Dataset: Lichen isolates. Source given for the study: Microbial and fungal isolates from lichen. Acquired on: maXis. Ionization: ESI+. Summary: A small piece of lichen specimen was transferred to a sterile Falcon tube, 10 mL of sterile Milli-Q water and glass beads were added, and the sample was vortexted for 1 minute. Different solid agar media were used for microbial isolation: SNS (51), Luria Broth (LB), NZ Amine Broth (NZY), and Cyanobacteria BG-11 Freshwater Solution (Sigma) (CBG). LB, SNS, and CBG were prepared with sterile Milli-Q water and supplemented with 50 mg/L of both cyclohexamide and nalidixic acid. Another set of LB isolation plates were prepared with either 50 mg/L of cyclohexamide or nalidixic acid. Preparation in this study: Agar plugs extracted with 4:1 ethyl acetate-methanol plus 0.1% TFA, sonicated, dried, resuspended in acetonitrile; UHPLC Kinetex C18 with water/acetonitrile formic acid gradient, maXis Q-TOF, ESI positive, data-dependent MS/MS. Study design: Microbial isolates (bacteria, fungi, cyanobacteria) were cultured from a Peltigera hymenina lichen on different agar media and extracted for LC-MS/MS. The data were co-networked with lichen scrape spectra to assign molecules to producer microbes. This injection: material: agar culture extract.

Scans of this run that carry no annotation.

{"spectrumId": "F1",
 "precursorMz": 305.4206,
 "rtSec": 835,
 "mz_array": [303.140, 174.874, 275.257, 286.103, 220.939, 194.188, 149.018, 225.917, 290.169, 156.871],
 "intensity_array": [1.00, 0.26, 0.25, 0.22, 0.21, 0.20, 0.18, 0.18, 0.18, 0.17]}

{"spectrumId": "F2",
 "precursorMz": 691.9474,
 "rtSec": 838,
 "mz_array": [549.494, 550.497, 547.496, 571.314, 403.148, 435.439, 548.979, 501.874, 546.795, 98.057],
 "intensity_array": [1.00, 0.47, 0.43, 0.38, 0.24, 0.23, 0.23, 0.22, 0.22, 0.22]}

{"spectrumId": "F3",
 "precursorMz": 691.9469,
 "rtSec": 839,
 "mz_array": [549.488, 550.497, 551.490, 553.501, 689.046, 690.379, 280.268, 356.015, 420.887, 226.962],
 "intensity_array": [1.00, 0.59, 0.20, 0.19, 0.19, 0.19, 0.19, 0.19, 0.19, 0.18]}

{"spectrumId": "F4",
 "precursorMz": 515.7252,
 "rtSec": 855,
 "mz_array": [308.144, 228.205, 177.055, 128.952, 341.247, 403.836, 289.156, 263.088, 470.203, 479.028],
 "intensity_array": [1.00, 0.98, 0.79, 0.71, 0.71, 0.71, 0.69, 0.66, 0.65, 0.65]}

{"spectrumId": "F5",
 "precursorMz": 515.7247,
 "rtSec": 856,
 "mz_array": [380.756, 371.443, 281.112, 258.120, 354.306, 287.192, 226.951, 381.257, 158.964, 289.154],
 "intensity_array": [1.00, 0.98, 0.89, 0.87, 0.76, 0.74, 0.71, 0.71, 0.69, 0.69]}

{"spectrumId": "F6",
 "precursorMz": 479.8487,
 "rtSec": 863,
 "mz_array": [461.433, 251.163, 321.332, 462.433, 421.360, 251.108, 252.168, 422.009, 405.386, 378.083],
 "intensity_array": [1.00, 0.85, 0.55, 0.54, 0.39, 0.38, 0.33, 0.31, 0.29, 0.29]}

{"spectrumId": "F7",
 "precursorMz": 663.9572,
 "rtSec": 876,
 "mz_array": [523.475, 524.485, 226.959, 325.116, 524.563, 647.028, 619.905, 265.957, 264.868, 184.882],
 "intensity_array": [1.00, 0.36, 0.31, 0.25, 0.21, 0.21, 0.20, 0.20, 0.19, 0.19]}

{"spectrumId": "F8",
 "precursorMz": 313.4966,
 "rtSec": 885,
 "mz_array": [156.133, 255.740, 311.264, 275.133, 276.236, 311.165, 289.174, 195.104, 242.292, 310.355],
 "intensity_array": [1.00, 1.00, 0.98, 0.94, 0.94, 0.94, 0.91, 0.89, 0.85, 0.85]}

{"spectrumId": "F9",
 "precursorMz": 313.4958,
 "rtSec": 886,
 "mz_array": [189.022, 177.086, 125.941, 197.862, 209.816, 295.095, 155.141, 311.271, 134.864, 260.233],
 "intensity_array": [1.00, 0.81, 0.71, 0.71, 0.67, 0.64, 0.60, 0.60, 0.59, 0.59]}

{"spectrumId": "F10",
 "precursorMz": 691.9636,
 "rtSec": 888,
 "mz_array": [549.488, 550.491, 548.476, 547.479, 109.108, 178.965, 603.755, 611.194, 295.153, 149.127],
 "intensity_array": [1.00, 0.48, 0.26, 0.22, 0.20, 0.19, 0.19, 0.19, 0.18, 0.18]}

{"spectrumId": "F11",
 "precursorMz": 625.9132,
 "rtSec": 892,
 "mz_array": [145.061, 158.973, 139.071, 233.176, 430.921, 514.770, 344.227, 567.050, 306.244, 343.235],
 "intensity_array": [1.00, 1.00, 0.96, 0.94, 0.92, 0.90, 0.88, 0.82, 0.80, 0.78]}

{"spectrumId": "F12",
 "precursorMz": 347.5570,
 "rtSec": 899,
 "mz_array": [245.196, 341.788, 329.087, 344.711, 244.182, 285.200, 325.656, 332.267, 314.699, 283.968],
 "intensity_array": [1.00, 0.98, 0.95, 0.90, 0.81, 0.75, 0.75, 0.75, 0.73, 0.68]}

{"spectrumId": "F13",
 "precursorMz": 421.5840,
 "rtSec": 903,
 "mz_array": [419.193, 157.107, 298.760, 146.982, 239.880, 147.122, 265.173, 287.860, 397.011, 217.253],
 "intensity_array": [1.00, 0.57, 0.56, 0.51, 0.49, 0.47, 0.46, 0.46, 0.46, 0.42]}

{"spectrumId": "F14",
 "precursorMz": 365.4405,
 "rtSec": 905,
 "mz_array": [309.053, 292.065, 345.207, 349.292, 299.851, 158.963, 282.207, 278.981, 61.941, 276.081],
 "intensity_array": [1.00, 0.92, 0.75, 0.67, 0.63, 0.62, 0.62, 0.60, 0.58, 0.58]}

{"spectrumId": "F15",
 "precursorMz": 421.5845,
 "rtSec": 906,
 "mz_array": [419.180, 146.983, 321.146, 320.756, 221.054, 308.920, 408.168, 352.195, 230.767, 286.946],
 "intensity_array": [1.00, 0.27, 0.24, 0.16, 0.14, 0.13, 0.13, 0.13, 0.12, 0.12]}

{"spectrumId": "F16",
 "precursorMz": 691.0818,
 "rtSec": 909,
 "mz_array": [359.267, 549.488, 550.489, 360.267, 547.474, 361.281, 365.143, 251.243, 366.148, 123.122],
 "intensity_array": [1.00, 0.32, 0.23, 0.19, 0.10, 0.09, 0.09, 0.08, 0.07, 0.07]}

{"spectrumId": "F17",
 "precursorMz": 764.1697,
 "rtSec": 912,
 "mz_array": [359.267, 360.269, 695.539, 696.547, 427.253],
 "intensity_array": [1.00, 0.28, 0.14, 0.12, 0.10]}

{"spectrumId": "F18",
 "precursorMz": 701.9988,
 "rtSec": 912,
 "mz_array": [360.271, 361.273, 359.265, 362.275, 366.243, 365.136, 365.247, 533.883, 561.481, 365.747],
 "intensity_array": [1.00, 0.98, 0.50, 0.34, 0.23, 0.19, 0.19, 0.17, 0.15, 0.14]}

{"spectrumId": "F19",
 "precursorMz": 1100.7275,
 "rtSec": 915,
 "mz_array": [359.267, 695.546, 360.269, 696.546, 427.254, 763.536, 764.548, 226.952, 766.369, 322.068],
 "intensity_array": [1.00, 0.38, 0.33, 0.21, 0.16, 0.15, 0.13, 0.12, 0.10, 0.08]}

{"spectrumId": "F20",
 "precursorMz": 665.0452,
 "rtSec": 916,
 "mz_array": [359.267, 523.472, 360.268, 524.486, 440.212, 329.245, 226.956, 360.306, 260.907, 530.354],
 "intensity_array": [1.00, 0.25, 0.25, 0.14, 0.10, 0.10, 0.09, 0.09, 0.08, 0.08]}

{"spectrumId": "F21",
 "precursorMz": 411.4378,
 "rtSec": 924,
 "mz_array": [351.157, 238.010, 364.669, 274.286, 381.176, 220.257, 347.813, 253.242, 282.920, 137.056],
 "intensity_array": [1.00, 0.65, 0.65, 0.63, 0.63, 0.62, 0.62, 0.60, 0.60, 0.59]}

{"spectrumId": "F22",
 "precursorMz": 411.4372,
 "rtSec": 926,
 "mz_array": [409.281, 222.904, 365.858, 135.000, 239.750, 409.217, 240.021, 393.253, 128.091, 249.803],
 "intensity_array": [1.00, 0.83, 0.76, 0.67, 0.67, 0.67, 0.64, 0.63, 0.61, 0.61]}

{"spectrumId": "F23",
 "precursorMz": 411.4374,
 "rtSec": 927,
 "mz_array": [355.045, 331.824, 193.097, 234.137, 290.329, 151.150, 408.730, 337.286, 370.038, 230.066],
 "intensity_array": [1.00, 0.89, 0.84, 0.83, 0.83, 0.79, 0.79, 0.75, 0.75, 0.73]}

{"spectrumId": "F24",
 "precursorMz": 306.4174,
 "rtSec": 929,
 "mz_array": [149.022, 209.828, 304.294, 112.939, 150.029, 209.068, 145.075, 216.930, 282.274, 258.868],
 "intensity_array": [1.00, 0.28, 0.26, 0.26, 0.25, 0.24, 0.23, 0.23, 0.23, 0.21]}

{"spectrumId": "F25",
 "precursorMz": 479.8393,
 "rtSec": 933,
 "mz_array": [461.428, 462.435, 421.356, 409.720, 321.328, 463.447, 234.088, 322.325, 319.328, 463.230],
 "intensity_array": [1.00, 0.73, 0.69, 0.27, 0.26, 0.25, 0.23, 0.22, 0.22, 0.22]}

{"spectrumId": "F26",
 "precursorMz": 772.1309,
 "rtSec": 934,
 "mz_array": [534.737, 279.262, 282.801, 719.226, 267.155, 551.717, 448.987, 204.094, 492.198, 226.946],
 "intensity_array": [1.00, 0.94, 0.92, 0.92, 0.80, 0.80, 0.73, 0.72, 0.72, 0.70]}

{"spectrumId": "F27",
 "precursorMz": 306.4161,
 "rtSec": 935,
 "mz_array": [149.025, 140.093, 121.026, 304.157, 304.740, 189.801, 200.185, 231.008, 150.038, 192.958],
 "intensity_array": [1.00, 0.22, 0.21, 0.21, 0.20, 0.20, 0.20, 0.19, 0.19, 0.18]}

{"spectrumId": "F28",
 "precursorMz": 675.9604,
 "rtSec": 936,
 "mz_array": [536.473, 535.475, 537.484, 151.147, 184.902, 345.316, 594.417, 199.949, 299.260, 538.500],
 "intensity_array": [1.00, 0.62, 0.43, 0.29, 0.25, 0.24, 0.24, 0.23, 0.23, 0.23]}

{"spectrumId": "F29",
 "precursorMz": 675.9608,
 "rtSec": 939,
 "mz_array": [535.473, 536.482, 537.485, 537.937, 265.960, 392.431, 673.421, 421.149, 123.120, 284.198],
 "intensity_array": [1.00, 0.38, 0.24, 0.15, 0.15, 0.15, 0.15, 0.12, 0.12, 0.11]}

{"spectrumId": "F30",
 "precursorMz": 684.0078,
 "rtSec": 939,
 "mz_array": [651.424, 464.166, 378.170, 355.253, 120.963, 149.133, 547.505, 612.414, 409.291, 645.643],
 "intensity_array": [1.00, 0.93, 0.91, 0.87, 0.85, 0.80, 0.78, 0.78, 0.76, 0.76]}

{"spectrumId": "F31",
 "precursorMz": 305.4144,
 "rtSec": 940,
 "mz_array": [149.025, 286.255, 182.057, 141.166, 89.895, 189.023, 97.102, 167.803, 265.930, 167.036],
 "intensity_array": [1.00, 0.26, 0.23, 0.23, 0.20, 0.19, 0.18, 0.18, 0.17, 0.17]}

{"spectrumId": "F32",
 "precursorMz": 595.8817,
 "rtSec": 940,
 "mz_array": [592.499, 321.207, 265.140, 326.275, 224.966, 315.170, 259.173, 261.234, 331.811, 355.065],
 "intensity_array": [1.00, 0.62, 0.61, 0.60, 0.55, 0.54, 0.53, 0.53, 0.52, 0.52]}

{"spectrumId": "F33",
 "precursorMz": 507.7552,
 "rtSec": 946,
 "mz_array": [381.190, 243.120, 505.365, 469.990, 210.180, 213.153, 383.990, 494.998, 173.072, 294.013],
 "intensity_array": [1.00, 0.59, 0.58, 0.55, 0.52, 0.52, 0.47, 0.47, 0.46, 0.45]}

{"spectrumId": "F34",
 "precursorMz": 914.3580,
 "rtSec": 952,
 "mz_array": [851.734, 708.817, 362.930, 301.147, 507.271, 685.463, 867.459, 226.948, 272.966, 687.454],
 "intensity_array": [1.00, 0.91, 0.82, 0.80, 0.76, 0.76, 0.76, 0.75, 0.73, 0.73]}

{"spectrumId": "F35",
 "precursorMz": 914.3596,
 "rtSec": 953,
 "mz_array": [226.945, 473.148, 846.135, 803.542, 510.890, 444.145, 549.338, 546.911, 712.774],
 "intensity_array": [1.00, 0.68, 0.62, 0.59, 0.58, 0.54, 0.54, 0.51, 0.51]}

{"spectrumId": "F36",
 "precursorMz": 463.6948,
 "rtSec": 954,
 "mz_array": [337.167, 377.191, 315.250, 275.209, 337.078, 461.369, 215.086, 371.140, 447.421, 409.370],
 "intensity_array": [1.00, 0.40, 0.34, 0.32, 0.31, 0.31, 0.29, 0.29, 0.29, 0.28]}

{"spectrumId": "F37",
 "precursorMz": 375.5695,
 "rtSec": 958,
 "mz_array": [316.164, 361.180, 289.133, 169.895, 79.078, 271.921, 335.686, 334.284, 309.170, 315.160],
 "intensity_array": [1.00, 0.95, 0.93, 0.91, 0.86, 0.86, 0.86, 0.84, 0.82, 0.82]}

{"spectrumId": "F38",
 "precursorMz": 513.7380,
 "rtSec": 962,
 "mz_array": [134.992, 474.296, 511.316, 142.903, 474.252, 477.000, 446.138, 476.451, 279.194, 320.866],
 "intensity_array": [1.00, 1.00, 1.00, 0.96, 0.93, 0.93, 0.88, 0.88, 0.86, 0.86]}

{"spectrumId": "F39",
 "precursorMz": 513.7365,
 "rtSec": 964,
 "mz_array": [455.330, 173.083, 274.043, 354.027, 219.957, 301.110, 199.996, 263.247, 501.126, 132.164],
 "intensity_array": [1.00, 0.98, 0.98, 0.96, 0.87, 0.83, 0.81, 0.81, 0.81, 0.79]}

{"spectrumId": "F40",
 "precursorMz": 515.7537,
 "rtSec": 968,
 "mz_array": [513.310, 474.261, 256.295, 196.124, 121.102, 513.234, 345.163, 339.293, 251.143, 340.293],
 "intensity_array": [1.00, 0.44, 0.43, 0.39, 0.38, 0.38, 0.37, 0.36, 0.35, 0.35]}

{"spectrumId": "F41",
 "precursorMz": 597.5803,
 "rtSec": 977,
 "mz_array": [595.379, 517.330, 103.045, 533.744, 535.280, 447.360, 595.130, 537.344, 543.143, 245.094],
 "intensity_array": [1.00, 0.87, 0.85, 0.84, 0.84, 0.79, 0.79, 0.77, 0.74, 0.73]}

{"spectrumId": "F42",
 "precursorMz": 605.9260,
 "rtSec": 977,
 "mz_array": [602.475, 603.481, 535.300, 504.697, 371.675, 249.235, 163.086, 173.086, 358.040, 396.148],
 "intensity_array": [1.00, 0.99, 0.85, 0.81, 0.75, 0.74, 0.72, 0.70, 0.68, 0.68]}

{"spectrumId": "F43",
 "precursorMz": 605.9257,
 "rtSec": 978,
 "mz_array": [602.481, 565.136, 603.409, 537.300, 463.088, 150.093, 221.139, 594.428, 173.078, 415.664],
 "intensity_array": [1.00, 0.85, 0.78, 0.73, 0.70, 0.68, 0.68, 0.65, 0.62, 0.59]}

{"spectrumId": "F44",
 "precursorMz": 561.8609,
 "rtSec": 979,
 "mz_array": [513.949, 430.921, 557.112, 487.670, 525.976, 294.934, 337.151, 151.021, 493.221, 558.337],
 "intensity_array": [1.00, 0.94, 0.92, 0.91, 0.87, 0.83, 0.83, 0.81, 0.81, 0.79]}

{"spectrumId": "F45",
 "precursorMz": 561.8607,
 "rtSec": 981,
 "mz_array": [559.387, 400.380, 219.021, 482.159, 493.129, 343.405, 411.939, 215.085, 372.157, 324.816],
 "intensity_array": [1.00, 0.55, 0.50, 0.50, 0.50, 0.49, 0.46, 0.45, 0.45, 0.39]}

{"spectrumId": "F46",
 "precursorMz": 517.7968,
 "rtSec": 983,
 "mz_array": [515.318, 315.187, 363.333, 514.325, 255.130, 482.295, 183.079, 198.974, 205.912, 252.186],
 "intensity_array": [1.00, 0.93, 0.90, 0.80, 0.72, 0.72, 0.70, 0.70, 0.70, 0.70]}

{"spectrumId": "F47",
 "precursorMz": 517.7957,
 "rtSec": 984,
 "mz_array": [515.330, 471.356, 442.764, 263.740, 343.151, 198.972, 190.005, 426.946, 490.210, 241.964],
 "intensity_array": [1.00, 0.72, 0.68, 0.67, 0.64, 0.62, 0.60, 0.59, 0.58, 0.56]}

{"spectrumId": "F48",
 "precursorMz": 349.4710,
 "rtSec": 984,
 "mz_array": [216.924, 330.735, 222.222, 95.085, 347.294, 217.115, 133.934, 302.350, 243.206],
 "intensity_array": [1.00, 0.95, 0.91, 0.86, 0.86, 0.80, 0.79, 0.79, 0.66]}

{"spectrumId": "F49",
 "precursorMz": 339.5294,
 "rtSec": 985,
 "mz_array": [337.295, 324.147, 334.029, 222.003, 319.974, 184.892, 225.804, 309.792, 301.145, 77.975],
 "intensity_array": [1.00, 0.77, 0.73, 0.69, 0.68, 0.67, 0.67, 0.56, 0.51, 0.49]}

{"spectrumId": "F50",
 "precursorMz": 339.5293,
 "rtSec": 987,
 "mz_array": [337.286, 304.249, 263.130, 115.090, 151.955, 165.986, 95.087, 193.122, 193.891, 119.080],
 "intensity_array": [1.00, 0.64, 0.60, 0.59, 0.57, 0.56, 0.55, 0.55, 0.51, 0.49]}

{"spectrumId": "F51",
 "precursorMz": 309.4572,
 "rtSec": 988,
 "mz_array": [284.296, 221.149, 307.162, 154.126, 149.024, 150.029, 207.887, 111.114, 198.991, 262.246],
 "intensity_array": [1.00, 0.50, 0.39, 0.37, 0.37, 0.35, 0.34, 0.34, 0.34, 0.34]}

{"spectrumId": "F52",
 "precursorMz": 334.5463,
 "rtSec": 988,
 "mz_array": [198.032, 98.006, 299.249, 140.869, 236.165, 319.294, 184.992],
 "intensity_array": [1.00, 0.96, 0.81, 0.70, 0.69, 0.69, 0.65]}

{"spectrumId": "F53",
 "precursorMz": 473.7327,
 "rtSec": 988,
 "mz_array": [156.078, 225.147, 332.169, 184.984, 199.126, 348.078, 425.972, 471.335, 299.290, 328.099],
 "intensity_array": [1.00, 0.94, 0.91, 0.89, 0.85, 0.81, 0.80, 0.80, 0.76, 0.76]}

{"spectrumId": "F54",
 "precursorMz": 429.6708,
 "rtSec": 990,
 "mz_array": [226.951, 343.225, 423.340, 389.123, 158.962, 426.026, 202.136, 161.096, 291.919, 225.195],
 "intensity_array": [1.00, 0.81, 0.77, 0.74, 0.71, 0.71, 0.68, 0.66, 0.66, 0.64]}

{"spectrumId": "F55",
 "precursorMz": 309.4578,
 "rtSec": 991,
 "mz_array": [284.295, 221.151, 268.211, 259.127, 137.132, 135.977, 307.802, 175.039, 290.889, 212.200],
 "intensity_array": [1.00, 0.76, 0.65, 0.61, 0.55, 0.53, 0.51, 0.47, 0.47, 0.46]}

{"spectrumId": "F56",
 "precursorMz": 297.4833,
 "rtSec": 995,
 "mz_array": [283.181, 132.039, 135.083, 252.882, 274.804, 257.260, 255.102, 282.907, 125.098, 218.954],
 "intensity_array": [1.00, 0.64, 0.62, 0.61, 0.58, 0.56, 0.53, 0.53, 0.52, 0.50]}

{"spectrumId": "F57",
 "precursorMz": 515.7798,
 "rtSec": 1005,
 "mz_array": [513.349, 513.304, 482.307, 412.185, 390.301, 405.756, 199.125, 377.326, 117.088, 456.304],
 "intensity_array": [1.00, 0.61, 0.45, 0.44, 0.43, 0.43, 0.42, 0.41, 0.40, 0.39]}

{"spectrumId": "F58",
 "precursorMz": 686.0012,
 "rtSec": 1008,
 "mz_array": [549.486, 548.476, 547.474, 550.484, 121.095, 95.085, 225.223, 312.968, 359.271, 683.432],
 "intensity_array": [1.00, 0.22, 0.17, 0.13, 0.12, 0.10, 0.10, 0.10, 0.09, 0.09]}

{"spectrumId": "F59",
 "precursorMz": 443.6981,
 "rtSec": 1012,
 "mz_array": [441.299, 360.185, 224.058, 276.227, 309.918, 388.295, 389.696, 387.320, 353.675, 265.958],
 "intensity_array": [1.00, 0.71, 0.50, 0.50, 0.50, 0.49, 0.49, 0.48, 0.47, 0.46]}

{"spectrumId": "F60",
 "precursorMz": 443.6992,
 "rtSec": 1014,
 "mz_array": [441.319, 409.774, 293.317, 441.359, 303.122, 409.263, 156.128, 441.286, 209.013, 442.158],
 "intensity_array": [1.00, 0.98, 0.93, 0.93, 0.86, 0.86, 0.84, 0.84, 0.77, 0.77]}

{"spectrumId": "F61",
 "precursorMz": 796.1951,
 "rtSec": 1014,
 "mz_array": [358.142, 138.059, 521.456, 791.600, 226.917, 592.816, 793.398, 551.302, 379.254, 539.362],
 "intensity_array": [1.00, 0.96, 0.92, 0.88, 0.86, 0.86, 0.86, 0.82, 0.78, 0.78]}

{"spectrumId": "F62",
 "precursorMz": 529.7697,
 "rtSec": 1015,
 "mz_array": [527.323, 163.001, 191.189, 200.997, 173.084, 395.068, 134.065, 256.948, 433.370, 526.825],
 "intensity_array": [1.00, 0.74, 0.70, 0.69, 0.66, 0.54, 0.53, 0.48, 0.47, 0.47]}

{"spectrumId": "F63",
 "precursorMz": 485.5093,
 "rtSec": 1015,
 "mz_array": [137.097, 361.190, 331.330, 337.342, 483.397, 143.080, 464.436, 115.093, 201.161, 445.313],
 "intensity_array": [1.00, 1.00, 0.96, 0.96, 0.94, 0.88, 0.86, 0.82, 0.80, 0.80]}

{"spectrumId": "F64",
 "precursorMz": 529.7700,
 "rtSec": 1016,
 "mz_array": [527.319, 217.111, 520.343, 115.071, 241.191, 515.462, 526.337, 140.963, 195.765, 512.495],
 "intensity_array": [1.00, 0.77, 0.62, 0.60, 0.60, 0.60, 0.59, 0.56, 0.56, 0.56]}

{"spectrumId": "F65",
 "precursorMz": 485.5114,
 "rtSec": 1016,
 "mz_array": [229.095, 250.171, 279.114, 249.168, 315.798, 444.176, 187.940, 293.825, 307.869, 209.030],
 "intensity_array": [1.00, 0.82, 0.78, 0.77, 0.77, 0.77, 0.66, 0.66, 0.66, 0.65]}

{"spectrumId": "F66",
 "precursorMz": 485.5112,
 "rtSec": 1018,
 "mz_array": [331.322, 333.069, 483.336, 471.763, 397.857, 224.055, 352.288, 464.308, 434.208, 189.027],
 "intensity_array": [1.00, 0.94, 0.91, 0.89, 0.85, 0.83, 0.82, 0.82, 0.80, 0.78]}

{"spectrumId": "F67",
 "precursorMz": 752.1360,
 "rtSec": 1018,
 "mz_array": [167.981, 749.501, 573.433, 459.272, 135.002, 622.442, 226.953, 314.982, 427.217, 749.250],
 "intensity_array": [1.00, 0.84, 0.72, 0.70, 0.68, 0.68, 0.67, 0.67, 0.67, 0.67]}

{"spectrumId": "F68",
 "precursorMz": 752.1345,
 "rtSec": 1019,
 "mz_array": [237.225, 404.715, 730.105, 472.346, 550.480, 409.154, 559.281, 375.215, 486.736, 193.080],
 "intensity_array": [1.00, 0.86, 0.86, 0.83, 0.76, 0.75, 0.73, 0.71, 0.71, 0.69]}

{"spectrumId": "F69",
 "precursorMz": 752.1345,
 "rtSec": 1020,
 "mz_array": [680.033, 538.416, 164.009, 226.951, 461.427, 750.431, 141.084, 576.171, 687.294, 542.212],
 "intensity_array": [1.00, 0.91, 0.86, 0.85, 0.85, 0.85, 0.83, 0.83, 0.82, 0.80]}

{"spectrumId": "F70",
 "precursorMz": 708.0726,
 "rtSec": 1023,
 "mz_array": [564.506, 325.269, 704.526, 563.506, 164.010, 563.557, 140.164, 95.097, 421.241, 458.892],
 "intensity_array": [1.00, 0.77, 0.73, 0.72, 0.62, 0.58, 0.53, 0.49, 0.47, 0.45]}

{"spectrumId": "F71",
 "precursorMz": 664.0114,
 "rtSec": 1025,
 "mz_array": [523.473, 524.471, 495.265, 226.956, 556.869, 389.307, 551.335, 467.820, 661.578, 129.996],
 "intensity_array": [1.00, 0.30, 0.14, 0.11, 0.10, 0.10, 0.09, 0.09, 0.09, 0.09]}

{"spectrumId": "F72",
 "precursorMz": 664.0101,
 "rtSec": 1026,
 "mz_array": [523.472, 524.476, 374.298, 525.479, 111.117, 495.260, 662.117, 162.820, 496.275, 226.129],
 "intensity_array": [1.00, 0.32, 0.23, 0.22, 0.19, 0.18, 0.18, 0.17, 0.17, 0.16]}

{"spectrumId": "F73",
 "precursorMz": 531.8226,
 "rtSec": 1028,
 "mz_array": [529.336, 226.950, 227.019, 332.180, 163.003, 413.176, 529.468, 110.035, 395.320, 529.422],
 "intensity_array": [1.00, 0.36, 0.26, 0.23, 0.20, 0.20, 0.19, 0.18, 0.18, 0.17]}

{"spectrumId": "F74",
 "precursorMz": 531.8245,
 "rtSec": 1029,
 "mz_array": [314.127, 343.346, 507.552, 150.133, 198.974, 413.289, 303.232, 358.883, 395.324, 395.205],
 "intensity_array": [1.00, 0.94, 0.81, 0.77, 0.77, 0.77, 0.71, 0.71, 0.69, 0.67]}

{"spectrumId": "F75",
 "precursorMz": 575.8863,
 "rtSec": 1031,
 "mz_array": [215.146, 573.517, 458.001, 574.360, 426.814, 507.148, 164.927, 410.004, 301.151, 310.843],
 "intensity_array": [1.00, 0.97, 0.90, 0.81, 0.76, 0.74, 0.72, 0.67, 0.66, 0.66]}

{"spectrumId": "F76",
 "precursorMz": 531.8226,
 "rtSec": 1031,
 "mz_array": [529.338, 230.021, 462.278, 315.028, 354.892, 218.115, 308.186, 137.107, 322.272, 512.445],
 "intensity_array": [1.00, 0.33, 0.32, 0.30, 0.30, 0.29, 0.29, 0.26, 0.26, 0.26]}

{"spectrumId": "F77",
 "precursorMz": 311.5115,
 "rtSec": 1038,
 "mz_array": [243.123, 201.203, 89.011, 277.873, 309.193, 208.174, 299.062, 159.990, 225.043],
 "intensity_array": [1.00, 0.92, 0.86, 0.86, 0.86, 0.84, 0.80, 0.78, 0.69]}

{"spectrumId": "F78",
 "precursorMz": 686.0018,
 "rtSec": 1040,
 "mz_array": [549.489, 294.280, 280.267, 164.006, 502.378, 550.499, 56.898, 552.880, 239.087, 339.031],
 "intensity_array": [1.00, 0.18, 0.16, 0.15, 0.13, 0.12, 0.12, 0.12, 0.11, 0.11]}

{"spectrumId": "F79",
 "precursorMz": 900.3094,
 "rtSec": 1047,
 "mz_array": [645.342, 226.949, 452.831, 647.352, 356.295, 578.815, 601.344, 355.290, 646.351, 377.937],
 "intensity_array": [1.00, 0.34, 0.24, 0.24, 0.22, 0.22, 0.21, 0.21, 0.21, 0.20]}

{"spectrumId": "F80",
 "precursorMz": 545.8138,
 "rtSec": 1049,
 "mz_array": [500.359, 231.120, 388.774, 401.719, 432.882, 292.728, 499.367, 511.324, 369.916, 543.324],
 "intensity_array": [1.00, 0.97, 0.85, 0.80, 0.80, 0.79, 0.79, 0.79, 0.75, 0.75]}

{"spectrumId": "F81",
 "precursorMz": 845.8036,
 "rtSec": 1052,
 "mz_array": [561.140, 287.057, 448.391, 268.954, 428.282, 677.019, 623.507, 379.210, 434.169, 507.713],
 "intensity_array": [1.00, 0.90, 0.73, 0.72, 0.72, 0.67, 0.63, 0.61, 0.61, 0.61]}

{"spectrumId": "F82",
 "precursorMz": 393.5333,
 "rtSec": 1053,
 "mz_array": [391.189, 257.052, 127.055, 129.987, 163.112, 377.279, 342.060, 372.199, 247.766, 243.172],
 "intensity_array": [1.00, 0.79, 0.75, 0.73, 0.73, 0.66, 0.65, 0.62, 0.59, 0.58]}

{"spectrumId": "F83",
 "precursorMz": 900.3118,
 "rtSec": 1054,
 "mz_array": [645.344, 658.346, 897.599, 646.349, 657.347, 347.097, 187.860, 898.582, 242.927, 336.928],
 "intensity_array": [1.00, 0.32, 0.25, 0.25, 0.25, 0.24, 0.21, 0.20, 0.18, 0.18]}

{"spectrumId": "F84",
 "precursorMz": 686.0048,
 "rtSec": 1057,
 "mz_array": [549.490, 550.492, 268.264, 212.814, 547.478, 406.906, 164.008, 523.460, 109.105, 137.134],
 "intensity_array": [1.00, 0.20, 0.12, 0.10, 0.09, 0.09, 0.08, 0.08, 0.08, 0.07]}

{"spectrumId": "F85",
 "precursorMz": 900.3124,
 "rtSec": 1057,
 "mz_array": [645.347, 657.352, 646.356, 365.098, 897.608, 347.096, 463.179, 645.486, 466.211, 647.347],
 "intensity_array": [1.00, 0.44, 0.23, 0.20, 0.20, 0.18, 0.17, 0.17, 0.16, 0.16]}

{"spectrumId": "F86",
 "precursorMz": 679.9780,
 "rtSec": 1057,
 "mz_array": [537.485, 538.490, 677.389, 536.475, 676.491, 535.471, 677.436, 677.556, 268.266, 109.104],
 "intensity_array": [1.00, 0.94, 0.93, 0.72, 0.59, 0.51, 0.48, 0.45, 0.41, 0.35]}

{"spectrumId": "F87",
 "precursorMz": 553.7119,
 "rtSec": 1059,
 "mz_array": [299.258, 312.254, 300.263, 226.947, 330.269, 311.253, 313.261, 431.350, 437.288, 521.309],
 "intensity_array": [1.00, 0.45, 0.27, 0.21, 0.13, 0.11, 0.08, 0.08, 0.08, 0.08]}

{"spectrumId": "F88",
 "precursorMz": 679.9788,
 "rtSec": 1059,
 "mz_array": [537.484, 536.467, 535.481, 677.424, 268.270, 221.087, 539.493, 153.131, 123.123, 147.125],
 "intensity_array": [1.00, 0.68, 0.55, 0.48, 0.41, 0.37, 0.37, 0.34, 0.32, 0.29]}

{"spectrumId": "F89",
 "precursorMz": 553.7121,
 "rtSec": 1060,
 "mz_array": [299.259, 312.257, 300.260, 419.182, 313.253, 285.239, 237.224, 311.263, 551.356, 536.503],
 "intensity_array": [1.00, 0.29, 0.26, 0.16, 0.16, 0.14, 0.14, 0.11, 0.11, 0.11]}

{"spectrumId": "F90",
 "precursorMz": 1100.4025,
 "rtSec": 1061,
 "mz_array": [569.231, 570.232, 571.235, 572.237, 900.574, 899.562, 570.312, 825.448, 251.245, 679.315],
 "intensity_array": [1.00, 0.25, 0.21, 0.16, 0.08, 0.08, 0.07, 0.07, 0.06, 0.06]}

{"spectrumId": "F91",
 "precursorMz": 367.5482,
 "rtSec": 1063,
 "mz_array": [299.257, 149.033, 300.964, 333.308, 232.972, 300.195, 339.717, 279.333, 291.167, 351.206],
 "intensity_array": [1.00, 0.57, 0.54, 0.54, 0.47, 0.47, 0.44, 0.43, 0.43, 0.43]}

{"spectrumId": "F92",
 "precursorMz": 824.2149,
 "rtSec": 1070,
 "mz_array": [135.005, 226.957, 230.891, 556.867, 654.936, 197.040, 364.188, 506.770, 524.993, 720.462],
 "intensity_array": [1.00, 0.87, 0.84, 0.81, 0.75, 0.72, 0.72, 0.67, 0.67, 0.67]}

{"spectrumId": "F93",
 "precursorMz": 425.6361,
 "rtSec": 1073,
 "mz_array": [159.123, 339.983, 420.465, 204.121, 420.395, 423.255, 219.178, 325.288, 158.960, 365.157],
 "intensity_array": [1.00, 0.96, 0.96, 0.93, 0.91, 0.91, 0.88, 0.86, 0.84, 0.79]}

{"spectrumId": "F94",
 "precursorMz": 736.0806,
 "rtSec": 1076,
 "mz_array": [734.472, 313.215, 732.537, 226.945, 711.446, 301.209, 467.254, 733.547, 401.224, 119.081],
 "intensity_array": [1.00, 0.31, 0.29, 0.27, 0.23, 0.22, 0.22, 0.22, 0.21, 0.21]}

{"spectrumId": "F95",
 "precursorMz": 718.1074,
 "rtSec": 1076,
 "mz_array": [575.507, 576.505, 716.532, 441.301, 177.159, 226.950, 316.962, 661.030, 549.483, 671.444],
 "intensity_array": [1.00, 0.39, 0.26, 0.21, 0.16, 0.15, 0.14, 0.14, 0.14, 0.14]}

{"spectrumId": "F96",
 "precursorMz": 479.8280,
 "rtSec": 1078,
 "mz_array": [321.325, 461.425, 462.430, 125.109, 461.477, 322.330, 421.358, 210.118, 190.020, 472.956],
 "intensity_array": [1.00, 0.85, 0.70, 0.66, 0.61, 0.52, 0.42, 0.41, 0.38, 0.37]}

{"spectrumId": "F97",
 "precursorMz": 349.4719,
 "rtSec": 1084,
 "mz_array": [117.012, 289.153, 300.145, 130.161, 340.214, 181.104, 343.056, 179.067, 331.094, 261.790],
 "intensity_array": [1.00, 1.00, 0.88, 0.83, 0.83, 0.80, 0.80, 0.78, 0.78, 0.76]}

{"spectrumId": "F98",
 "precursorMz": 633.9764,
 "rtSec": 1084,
 "mz_array": [441.301, 631.383, 376.327, 630.579, 75.989, 597.506, 213.078, 265.959, 158.961, 309.279],
 "intensity_array": [1.00, 0.95, 0.93, 0.93, 0.86, 0.86, 0.84, 0.82, 0.79, 0.77]}

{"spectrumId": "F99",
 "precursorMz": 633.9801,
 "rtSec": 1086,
 "mz_array": [631.415, 226.951, 304.976, 261.822, 158.971, 270.014, 483.323, 401.947, 380.087, 417.710],
 "intensity_array": [1.00, 0.72, 0.67, 0.66, 0.60, 0.59, 0.57, 0.56, 0.53, 0.53]}

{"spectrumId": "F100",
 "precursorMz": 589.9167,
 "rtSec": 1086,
 "mz_array": [531.338, 336.349, 203.173, 411.367, 456.364, 173.078, 312.249, 123.115, 587.367, 322.184],
 "intensity_array": [1.00, 0.95, 0.90, 0.90, 0.83, 0.79, 0.78, 0.76, 0.76, 0.74]}
